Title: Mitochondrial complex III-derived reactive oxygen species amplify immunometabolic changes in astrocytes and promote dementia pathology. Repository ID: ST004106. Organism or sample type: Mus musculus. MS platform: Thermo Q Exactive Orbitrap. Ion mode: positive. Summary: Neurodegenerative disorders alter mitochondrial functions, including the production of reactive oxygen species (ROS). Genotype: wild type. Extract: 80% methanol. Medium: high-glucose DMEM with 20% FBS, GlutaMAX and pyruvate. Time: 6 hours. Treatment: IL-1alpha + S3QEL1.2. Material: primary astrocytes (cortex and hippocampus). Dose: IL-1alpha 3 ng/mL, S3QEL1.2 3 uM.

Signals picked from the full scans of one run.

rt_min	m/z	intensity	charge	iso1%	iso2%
6.68	473.093	1.3e5	1	32	-
6.68	563.179	1.0e5	1	45	-
6.68	251.076	9.9e4	-	-	-
6.68	542.194	8.6e4	-	-	-
6.68	706.537	8.5e4	-	-	-
6.68	375.115	8.2e4	-	-	-
6.68	353.133	7.4e4	-	-	-
6.68	161.107	6.8e4	-	-	-
6.68	495.075	6.6e4	-	-	-
6.68	72.081	6.2e4	-	-	-
6.68	204.042	6.1e4	-	-	-
6.68	705.272	5.4e4	-	-	-
6.68	172.096	4.6e4	-	-	-
6.68	266.087	4.3e4	-	-	-
6.68	530.699	4.3e4	-	-	-
6.68	388.029	4.1e4	-	-	-
6.68	915.305	3.7e4	-	-	-
6.68	872.339	3.6e4	-	-	-
6.68	156.102	3.6e4	-	-	-
6.70	105.042	5.1e5	-	-	-
6.70	131.049	5.0e5	1	13	-
6.70	104.070	4.7e5	-	-	-
6.70	121.078	1.4e5	-	-	-
6.70	142.948	1.4e5	-	-	-
6.70	188.068	1.2e5	-	-	-
6.70	683.292	7.9e4	-	-	-
6.70	436.174	6.0e4	-	-	-
6.70	104.061	5.8e4	-	-	-
6.70	258.108	5.5e4	-	-	-
6.70	540.689	5.3e4	-	-	-
6.70	750.240	4.9e4	-	-	-
6.70	308.098	4.5e4	-	-	-
6.70	368.085	3.9e4	-	-	-
6.72	119.089	4.8e5	1	4	-
6.72	234.077	4.2e5	1	10	-
6.72	171.112	4.0e5	1	11	-
6.72	147.112	4.0e5	-	-	-
6.72	175.001	3.9e5	-	-	-
6.72	218.138	2.4e5	-	-	-
6.72	200.996	2.4e5	-	-	-
